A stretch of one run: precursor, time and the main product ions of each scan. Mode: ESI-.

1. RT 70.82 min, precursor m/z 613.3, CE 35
strong (>30%): 595.3
medium (5-30%): 183.3 211.1 567.3
weak (<5%): 279.4 359.3 419.2 447.2 569.2

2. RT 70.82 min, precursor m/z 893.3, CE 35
strong (>30%): 697.2 717.4 751.3 845.3 875.0
medium (5-30%): 341.1 470.3 489.1 519.0 521.1 537.2 685.3 695.4 696.2 699.3 711.3 716.8 749.4 809.2 849.5 857.1 861.5

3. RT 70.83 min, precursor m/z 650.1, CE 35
strong (>30%): 275.0
medium (5-30%): 213.0 257.1 276.1 309.1 373.3 374.3 605.7 606.3
weak (<5%): 604.4 631.0 631.9

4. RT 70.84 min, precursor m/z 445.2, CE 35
strong (>30%): 277.2
medium (5-30%): 381.1
weak (<5%): 427.3

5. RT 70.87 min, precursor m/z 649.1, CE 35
strong (>30%): 275.1 605.2
medium (5-30%): 257.1 274.3 373.3 630.4
weak (<5%): 256.2 309.1

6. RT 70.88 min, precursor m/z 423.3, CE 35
strong (>30%): 255.3

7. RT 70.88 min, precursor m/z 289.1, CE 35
strong (>30%): 201.1 217.2 245.1 271.2
medium (5-30%): 227.2
weak (<5%): 189.2

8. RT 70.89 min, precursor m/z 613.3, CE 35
strong (>30%): 595.3
medium (5-30%): 419.1 593.2
weak (<5%): 396.2 529.7

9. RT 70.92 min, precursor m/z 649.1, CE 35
strong (>30%): 275.2 605.1
medium (5-30%): 257.1 274.1 373.2
weak (<5%): 589.0

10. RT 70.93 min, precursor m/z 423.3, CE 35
strong (>30%): 255.3

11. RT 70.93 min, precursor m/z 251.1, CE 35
strong (>30%): 111.9 112.9 233.1
medium (5-30%): 99.0 136.9 187.2 193.1 207.2 223.0 251.2
weak (<5%): 155.2 165.0 189.3 209.1 214.8 217.2 236.2

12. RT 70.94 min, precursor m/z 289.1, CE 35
strong (>30%): 217.1 245.2 271.3
medium (5-30%): 201.2 227.1
weak (<5%): 189.2 199.1 273.2

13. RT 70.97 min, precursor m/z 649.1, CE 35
strong (>30%): 605.2
medium (5-30%): 275.2 373.4 640.1
weak (<5%): 257.2 283.3

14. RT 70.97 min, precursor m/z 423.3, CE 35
strong (>30%): 255.2

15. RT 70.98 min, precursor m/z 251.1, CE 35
strong (>30%): 112.0 113.0 207.1 233.2
medium (5-30%): 179.1 189.1 193.1 195.1 204.9 223.2 251.1
weak (<5%): 85.0 137.3

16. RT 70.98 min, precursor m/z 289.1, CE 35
strong (>30%): 245.1 271.2
medium (5-30%): 201.2 217.1 227.1

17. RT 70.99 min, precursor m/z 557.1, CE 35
strong (>30%): 513.1
medium (5-30%): 539.3
weak (<5%): 498.3 511.0

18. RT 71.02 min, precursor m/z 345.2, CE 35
strong (>30%): 161.1 183.1 281.0 327.3
medium (5-30%): 113.1 120.1 159.0 225.1 271.2 273.1 283.1 285.3 299.0 301.3 309.3 313.2 328.3 330.4
weak (<5%): 143.0 243.1 255.1 321.6

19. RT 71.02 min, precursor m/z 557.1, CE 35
strong (>30%): 513.2
weak (<5%): 365.1 475.3 511.5 521.3 539.4

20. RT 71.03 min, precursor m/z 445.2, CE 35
strong (>30%): 277.3
medium (5-30%): 381.1
weak (<5%): 401.4

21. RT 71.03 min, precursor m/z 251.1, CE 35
strong (>30%): 112.0 113.0 207.1 233.2
medium (5-30%): 111.0 145.0 178.9 189.1 193.1 205.2 223.0 235.1 251.2
weak (<5%): 99.0 107.0 167.0 193.8 208.1 209.1 217.2 221.9

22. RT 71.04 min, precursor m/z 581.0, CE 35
strong (>30%): 219.1 222.1 281.1 315.3 331.0 493.1 513.5 517.3 535.1 545.4 562.3 563.3
medium (5-30%): 285.0 319.1 387.3 399.1 431.5 475.5 501.6 506.6 548.9 559.2

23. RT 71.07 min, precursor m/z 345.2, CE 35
strong (>30%): 161.0 183.1 281.1 327.3
medium (5-30%): 101.0 128.8 143.1 145.1 165.2 279.4 283.3 299.0 300.8 301.5 309.2
weak (<5%): 147.3 215.2 276.8 282.3 313.4 317.3 325.2

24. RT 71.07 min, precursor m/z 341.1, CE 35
strong (>30%): 179.1 297.1 323.2
medium (5-30%): 113.0 118.9 125.0 130.8 143.0 156.9 160.9 183.6 243.3 253.1 281.1 295.0 299.2 312.9 322.1 324.4 325.4 341.4
weak (<5%): 265.1

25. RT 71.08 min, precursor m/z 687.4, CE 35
strong (>30%): 641.2
medium (5-30%): 255.4 376.7 381.6 427.7 457.2 477.4 491.1 517.8 525.2 545.2 553.4 559.1 569.0 605.1 618.7 627.1 629.3 643.2 655.3 667.5 669.2

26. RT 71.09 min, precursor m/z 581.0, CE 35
strong (>30%): 280.9 331.1 500.7 506.5 513.4 535.1
medium (5-30%): 168.8 269.1 326.9 381.1 417.3 419.2 447.4 484.4 488.4 489.4 496.0 504.8 507.5 521.3 537.2 545.3

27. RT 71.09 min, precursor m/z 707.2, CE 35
strong (>30%): 471.2 538.9 663.2
medium (5-30%): 223.1 237.3 307.3 458.9 493.3 495.3 513.0 523.2 550.4 557.4 563.5 578.8 603.2 621.1 623.1 647.7 661.6 662.6 671.6

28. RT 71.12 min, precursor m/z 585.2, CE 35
strong (>30%): 497.3 541.3
weak (<5%): 567.3

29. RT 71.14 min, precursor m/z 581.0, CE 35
strong (>30%): 281.0 331.0 381.1 506.4 534.5 537.2
medium (5-30%): 169.0 251.2 273.7 286.3 319.0 365.5 415.1 423.4 434.3 445.2 451.2 461.0 488.4 496.9 518.5 580.9

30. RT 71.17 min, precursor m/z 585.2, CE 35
strong (>30%): 497.3 541.2

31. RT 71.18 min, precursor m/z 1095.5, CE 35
strong (>30%): 989.5 1007.4 1051.4 1077.5
medium (5-30%): 327.3 397.3 707.3 945.3 963.5 1030.8 1033.7 1076.9 1095.9
weak (<5%): 527.4 725.6 751.2 839.2 857.5 933.1 967.6 975.7 988.8

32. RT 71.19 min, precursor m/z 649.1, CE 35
strong (>30%): 604.2 605.7 606.4
medium (5-30%): 267.3 275.2 331.9 335.0 376.3 381.2 403.3 414.7 443.5 496.3 554.6 586.9 589.1 596.5 614.3 632.7
weak (<5%): 213.2 394.1 478.0

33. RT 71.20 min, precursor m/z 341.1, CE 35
strong (>30%): 179.0 297.3 323.2 325.2
medium (5-30%): 112.9 130.7 143.0 161.0 164.1 183.9 185.0 215.4 235.1 243.3 255.1 279.2 293.3 295.2 296.5 322.3
weak (<5%): 127.1 281.2

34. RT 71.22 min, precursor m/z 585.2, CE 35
strong (>30%): 497.3 541.3
medium (5-30%): 540.5

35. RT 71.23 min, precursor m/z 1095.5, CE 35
strong (>30%): 989.4 1007.5 1077.4
medium (5-30%): 327.3 397.3 707.4 751.2 839.4 945.4 963.5 1033.6 1051.0 1051.6
weak (<5%): 857.5 1008.5

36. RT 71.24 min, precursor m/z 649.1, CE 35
strong (>30%): 606.2
medium (5-30%): 257.2 275.1 400.5 403.2 415.1 558.4 560.1 577.3 604.1 604.7 614.2 631.7
weak (<5%): 219.2 267.3 443.4 456.8 481.3 612.1

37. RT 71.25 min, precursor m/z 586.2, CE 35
strong (>30%): 498.3 541.2 542.2
medium (5-30%): 497.4

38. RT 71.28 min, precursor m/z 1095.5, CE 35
strong (>30%): 963.5 989.5 1007.4 1077.4
medium (5-30%): 327.2 397.2 707.3 933.5 1033.4 1051.4 1095.5
weak (<5%): 415.1 689.1 839.2 857.4 949.6

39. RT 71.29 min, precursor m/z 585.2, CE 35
strong (>30%): 498.4 542.3
medium (5-30%): 497.3 541.2
weak (<5%): 567.8

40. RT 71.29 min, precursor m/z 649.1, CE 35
strong (>30%): 606.1
medium (5-30%): 251.2 257.1 275.2 280.7 493.6 498.2 589.7 591.7 604.2 631.5 632.3 633.0
weak (<5%): 333.3 360.4 373.3 395.5 403.4 415.2 505.4 592.3 600.5

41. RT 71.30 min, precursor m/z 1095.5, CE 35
strong (>30%): 990.5 1008.5 1052.4 1078.4
medium (5-30%): 327.1 353.6 707.4 840.4 946.4 963.7 964.6 989.2 1034.4 1051.5
weak (<5%): 354.5 725.6 784.6 853.1 945.7 975.8 1007.5 1073.8

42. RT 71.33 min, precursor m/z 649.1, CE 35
strong (>30%): 605.2
weak (<5%): 616.6

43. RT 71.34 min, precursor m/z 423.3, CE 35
strong (>30%): 255.3

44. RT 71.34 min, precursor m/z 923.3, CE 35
strong (>30%): 727.3 747.3 875.3 905.3
medium (5-30%): 549.2 551.2 681.4 729.1 781.3 861.2
weak (<5%): 353.2 457.2 489.5 519.3 567.1 587.1 699.3 755.4 879.0 887.4

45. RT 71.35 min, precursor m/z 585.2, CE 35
strong (>30%): 498.3 542.4
medium (5-30%): 497.2 541.4

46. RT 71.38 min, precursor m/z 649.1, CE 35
strong (>30%): 605.2
weak (<5%): 617.3 630.9

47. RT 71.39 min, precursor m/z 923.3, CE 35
strong (>30%): 727.3 747.2 875.1 905.2
medium (5-30%): 501.3 549.3 551.2 567.1 699.3 726.6 729.3 781.4 887.3
weak (<5%): 409.3 519.2 681.4 711.0 780.8 861.3 862.9

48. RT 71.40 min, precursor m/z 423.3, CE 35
strong (>30%): 255.3

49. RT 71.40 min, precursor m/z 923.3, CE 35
strong (>30%): 876.0 906.3
medium (5-30%): 534.1 567.5 568.4 727.2 728.1 730.0 747.4 748.3 782.3 880.2 888.2
weak (<5%): 519.2 726.4 781.3

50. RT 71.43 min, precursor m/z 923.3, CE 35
strong (>30%): 727.3 747.2 875.2 905.2
medium (5-30%): 501.3 519.2 549.0 551.1 567.3 726.7 729.2 781.2 887.3
weak (<5%): 425.0 681.3 697.1 699.3 711.2 741.2 879.3

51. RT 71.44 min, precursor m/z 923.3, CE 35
strong (>30%): 728.2 748.3 876.2 906.3
medium (5-30%): 502.3 550.3 567.3 568.3 700.2 727.1 730.1 747.6 781.8 782.4 888.3
weak (<5%): 551.4 683.0 726.2 729.4 800.2

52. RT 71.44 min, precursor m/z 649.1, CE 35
strong (>30%): 605.3
medium (5-30%): 604.7 631.2
weak (<5%): 275.2 408.2 602.7 630.4

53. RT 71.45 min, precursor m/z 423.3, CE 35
strong (>30%): 255.2

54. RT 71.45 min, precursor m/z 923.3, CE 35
strong (>30%): 749.2 877.2 907.2
medium (5-30%): 353.1 521.4 550.3 567.8 728.3 729.3 731.1 748.3 782.2 783.2 881.4
weak (<5%): 551.1 568.6 569.3 727.0 771.1

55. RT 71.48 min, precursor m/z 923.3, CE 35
strong (>30%): 728.2 748.2 876.2 906.2
medium (5-30%): 550.1 567.4 568.3 712.3 727.1 730.1 747.0 782.2 832.4 888.4
weak (<5%): 519.3 520.1 549.3 551.5 700.4 781.2 843.9 905.5

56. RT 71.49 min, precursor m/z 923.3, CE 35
strong (>30%): 729.3 877.3 907.2
medium (5-30%): 568.2 568.9 701.3 727.0 728.0 730.6 747.2 748.4 749.3 783.1 876.4 889.3
weak (<5%): 312.1 520.3 549.4 552.1 717.5 731.3 881.6

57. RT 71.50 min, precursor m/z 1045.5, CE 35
strong (>30%): 309.2 841.9 977.1 980.6 986.8 1027.2
medium (5-30%): 529.0 715.3 721.4 755.5 821.4 901.0 934.6 960.8 961.6 981.3 985.6 1000.1 1001.0 1028.0

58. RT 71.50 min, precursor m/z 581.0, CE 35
strong (>30%): 281.0 327.1 331.0 378.1 381.0 488.3 492.4 493.6 495.7 506.5 519.3 525.3 534.1 537.3 563.4
medium (5-30%): 319.4 385.4 423.4 447.3 448.1 465.5 542.6

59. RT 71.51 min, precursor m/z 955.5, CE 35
strong (>30%): 823.3 867.4 911.4
medium (5-30%): 327.4 383.2 543.5 677.5 790.9 811.4 835.6 849.6 893.5 937.3
weak (<5%): 309.2 563.1 651.2 659.5 693.1 732.5 760.1 869.0 912.0

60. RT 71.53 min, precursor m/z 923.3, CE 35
strong (>30%): 729.1 877.2 907.3
medium (5-30%): 488.3 520.3 551.1 569.3 728.3 730.0 731.0 748.6 749.3 783.3 878.8 889.0
weak (<5%): 310.1 343.2 567.8 568.4 701.2 881.7 896.0

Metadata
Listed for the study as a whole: Petroselinum crispum, blank sample
Acquired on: LTQ-FT (Thermo Fisher Scientific)
This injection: treatment: greenhouse grown, 15N labeled; tissue: shoot; cultivar: Paramount; organism: Petroselinum crispum
Dataset: LC-MS analysis of parsley
